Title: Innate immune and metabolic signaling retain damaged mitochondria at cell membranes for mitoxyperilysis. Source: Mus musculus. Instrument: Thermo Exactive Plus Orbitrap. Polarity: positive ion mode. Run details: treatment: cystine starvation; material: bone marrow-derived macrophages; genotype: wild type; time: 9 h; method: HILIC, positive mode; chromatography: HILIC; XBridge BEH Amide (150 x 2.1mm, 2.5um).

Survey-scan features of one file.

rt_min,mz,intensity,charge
6.49,109.076,2.2e5,-
6.56,203.139,6.6e5,-
6.56,213.159,4.7e5,-
6.56,188.141,4.2e5,-
6.56,127.131,4.1e5,-
6.56,227.175,3.4e5,-
6.56,74.079,2.9e5,-
6.64,74.113,2.6e5,-
6.71,101.034,2.8e6,-
6.71,122.071,1.6e6,-
6.71,97.076,8.9e5,-
6.71,149.094,5.9e5,-
6.71,119.081,3.9e5,-
6.71,82.042,2.7e5,-
6.71,97.065,2.3e5,-
6.71,140.077,2.2e5,-
6.75,148.112,2.4e5,-
6.83,112.050,2.6e6,1
6.83,107.060,1.9e6,-
6.83,96.055,6.6e5,-
6.83,138.102,6.2e5,-
6.83,162.090,4.5e5,-
6.83,69.045,3.8e5,-
6.83,141.085,3.0e5,-
6.83,123.043,2.8e5,-
6.83,114.066,2.5e5,-
6.83,82.033,2.5e5,-
6.83,81.070,2.3e5,-
6.87,98.047,1.9e6,-
6.87,83.024,4.5e5,-
6.87,111.066,3.1e5,-
6.87,97.063,3.1e5,-
6.87,95.085,2.6e5,-
6.87,75.055,2.5e5,-
6.98,346.221,1.6e6,1
7.10,74.080,2.8e5,-
7.14,125.084,2.2e6,-
7.14,99.079,7.2e5,-
7.14,150.102,6.9e5,-
7.14,83.049,6.4e5,-
7.14,123.043,2.6e5,-
7.18,124.076,1.4e6,-
7.21,86.084,3.1e5,-
7.21,124.123,2.8e5,-
7.25,104.070,1.9e6,1
7.29,82.072,2.5e5,-
7.33,194.154,5.0e5,-
7.33,74.113,3.3e5,-
7.33,211.199,3.0e5,-
7.33,173.047,3.0e5,-
7.33,189.123,2.4e5,-
7.33,171.049,2.3e5,-
7.41,99.079,9.7e5,-
7.41,125.086,2.3e5,-
7.48,339.288,1.1e6,1
7.48,124.052,6.2e5,-
7.52,125.082,1.5e6,-
7.52,168.096,3.3e5,-
7.56,124.123,2.3e5,-
7.56,165.113,2.2e5,-
7.60,243.182,1.8e6,2
7.60,485.357,1.1e6,1
7.60,521.334,3.3e5,-
7.60,112.095,2.3e5,-
7.60,194.165,2.3e5,-
7.64,384.771,8.2e5,2
7.64,74.113,4.1e5,-
7.64,256.850,2.9e5,-
7.64,75.103,2.8e5,-
7.68,247.164,2.5e5,-
7.71,83.049,2.8e5,-
7.75,257.185,9.6e5,-
7.75,134.081,5.0e5,-
7.75,74.113,3.7e5,-
7.75,126.110,2.6e5,-
7.79,110.096,2.9e5,-
7.79,180.149,2.8e5,-
7.79,172.169,2.5e5,-
7.79,181.133,2.3e5,-
7.83,210.196,2.2e6,-
7.83,156.174,2.1e6,-
7.83,154.159,1.7e6,-
7.83,460.268,8.5e5,1
7.83,432.237,3.7e5,1
7.83,184.206,3.3e5,-
7.83,238.227,3.1e5,-
7.83,198.185,2.7e5,-
7.83,147.138,2.5e5,-
7.83,416.214,2.5e5,-
7.83,219.185,2.4e5,-
7.87,240.180,1.9e6,1
7.87,196.181,1.5e6,-
7.87,217.104,7.5e5,-
7.87,133.086,4.4e5,-
7.87,112.112,3.1e5,-
7.87,168.149,2.5e5,-
7.87,224.212,2.2e5,-
7.91,127.123,1.7e6,-
7.91,209.194,2.5e5,-
7.94,153.138,1.3e6,-
